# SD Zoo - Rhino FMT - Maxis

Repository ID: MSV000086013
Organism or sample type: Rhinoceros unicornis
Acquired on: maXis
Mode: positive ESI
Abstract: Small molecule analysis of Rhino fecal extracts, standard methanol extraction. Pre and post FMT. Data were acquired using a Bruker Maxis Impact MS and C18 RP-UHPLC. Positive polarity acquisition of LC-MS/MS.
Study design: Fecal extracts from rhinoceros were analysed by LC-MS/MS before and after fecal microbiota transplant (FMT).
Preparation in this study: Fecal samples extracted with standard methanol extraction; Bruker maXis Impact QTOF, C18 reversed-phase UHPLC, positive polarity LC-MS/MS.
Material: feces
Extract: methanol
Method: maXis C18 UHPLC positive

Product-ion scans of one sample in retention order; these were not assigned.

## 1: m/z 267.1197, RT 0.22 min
strong (>30%): 162.993 190.988 200.973 218.984 219.984
medium (5-30%): 182.965 191.990 192.986 202.972 220.982

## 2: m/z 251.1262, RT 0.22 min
strong (>30%): 138.965 156.975 174.986 184.971 202.982
medium (5-30%): 120.955 157.976 166.959 216.122 242.961

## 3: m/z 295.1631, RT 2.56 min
strong (>30%): 195.112 295.167
medium (5-30%): 97.079 101.059 133.077 136.070 137.048 177.103 194.120 197.129

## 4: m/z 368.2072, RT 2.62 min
strong (>30%): 368.209
medium (5-30%): 98.096 101.057 164.071 223.121 232.134 236.128 250.145 268.160 306.171

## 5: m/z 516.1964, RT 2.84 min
strong (>30%): 313.119 339.096
medium (5-30%): 267.115 295.109 314.121 340.101 454.197 514.267
weak (<5%): 311.102 498.277

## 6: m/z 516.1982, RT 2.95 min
strong (>30%): 313.120
medium (5-30%): 148.076 156.076 166.050 267.113 314.122 339.100 454.198 514.276
weak (<5%): 285.125

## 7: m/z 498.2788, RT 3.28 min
strong (>30%): 498.283
medium (5-30%): 136.061 152.056 156.077 238.035 285.128 452.279 453.279 454.294 496.270

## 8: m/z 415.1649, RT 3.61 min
strong (>30%): 227.059 245.070 263.081
medium (5-30%): 209.049 228.064 246.073 264.085 415.164
weak (<5%): 189.045 281.093

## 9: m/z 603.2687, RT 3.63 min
strong (>30%): 245.071 263.081 415.164
medium (5-30%): 227.060 264.083 416.167 417.173 419.163 433.173 434.176

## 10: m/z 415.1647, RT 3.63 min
strong (>30%): 227.060 245.072 263.081
medium (5-30%): 84.079 152.069 209.049 246.072 283.117 412.267 413.257

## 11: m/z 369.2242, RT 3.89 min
strong (>30%): 367.210 369.224
medium (5-30%): 93.071 133.075 152.072 194.081 255.175 310.202 351.197 367.255

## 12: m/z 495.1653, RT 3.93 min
strong (>30%): 423.124
medium (5-30%): 327.137 333.065 395.124 413.140 414.140 424.127 441.133 492.296 493.281

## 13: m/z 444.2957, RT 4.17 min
strong (>30%): 136.063 142.087 160.098
medium (5-30%): 101.060 161.099 260.186 372.237 444.292
weak (<5%): 258.175 442.261

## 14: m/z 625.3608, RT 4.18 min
strong (>30%): 622.028
medium (5-30%): 468.248 540.006 623.032
weak (<5%): 393.971 475.992 477.990 541.008 558.017 593.333

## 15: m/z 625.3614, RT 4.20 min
strong (>30%): 622.029
medium (5-30%): 540.007 623.032
weak (<5%): 393.969 413.977 455.991 475.994 477.988 541.008 558.015

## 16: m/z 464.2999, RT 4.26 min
strong (>30%): 464.302
medium (5-30%): 136.062 150.091 152.056 165.089 257.127 273.039 286.134 302.045 462.286

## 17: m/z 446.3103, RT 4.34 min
strong (>30%): 136.062 160.097
medium (5-30%): 101.060 107.085 110.071 137.047 137.063 142.087 161.099 332.204

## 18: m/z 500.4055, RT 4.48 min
strong (>30%): 500.406
medium (5-30%): 123.042 145.101 161.097 171.117 199.181 237.114 367.181 482.392 498.318

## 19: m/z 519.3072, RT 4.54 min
strong (>30%): 519.307
medium (5-30%): 123.043 159.117 261.108 309.167 404.289 418.264 475.317 502.275 517.276

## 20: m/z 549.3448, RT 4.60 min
strong (>30%): 299.177 300.184 549.345
medium (5-30%): 301.186 424.260 425.266 426.270
weak (<5%): 427.277

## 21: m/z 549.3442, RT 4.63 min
strong (>30%): 299.175 300.184 549.344
medium (5-30%): 301.188 424.257 425.268 426.270
weak (<5%): 427.281 547.283 547.383

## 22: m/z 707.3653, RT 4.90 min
strong (>30%): 582.284 707.366
medium (5-30%): 290.104 439.190 457.199 458.201 522.254 564.267 583.290 689.351

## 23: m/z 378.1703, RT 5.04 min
strong (>30%): 130.065
medium (5-30%): 131.067 170.061 171.082 360.162
weak (<5%): 109.103 145.100 189.092 199.081 217.088

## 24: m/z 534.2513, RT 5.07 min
strong (>30%): 130.066 185.071
medium (5-30%): 131.069 156.080 174.091 191.119 255.122 316.146 531.365 532.354

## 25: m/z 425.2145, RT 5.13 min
strong (>30%): 408.275
medium (5-30%): 107.087 137.060 235.125 237.109 238.184 240.227 267.113 367.173 409.278

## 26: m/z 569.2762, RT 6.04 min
strong (>30%): 569.277
medium (5-30%): 123.081 197.081 253.143 293.133 323.144 331.177 463.321 567.273 567.330

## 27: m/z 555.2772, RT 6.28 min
strong (>30%): 123.040 137.058 195.099 197.081 237.110 295.159 311.148 335.183 553.257 553.365

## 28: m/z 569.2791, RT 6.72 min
strong (>30%): 569.274
medium (5-30%): 123.042 137.060 181.085 195.103 237.108 267.116 329.164 545.320 567.255

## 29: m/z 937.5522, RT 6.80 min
strong (>30%): 937.555
weak (<5%): 197.081

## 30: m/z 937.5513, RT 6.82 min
strong (>30%): 937.551
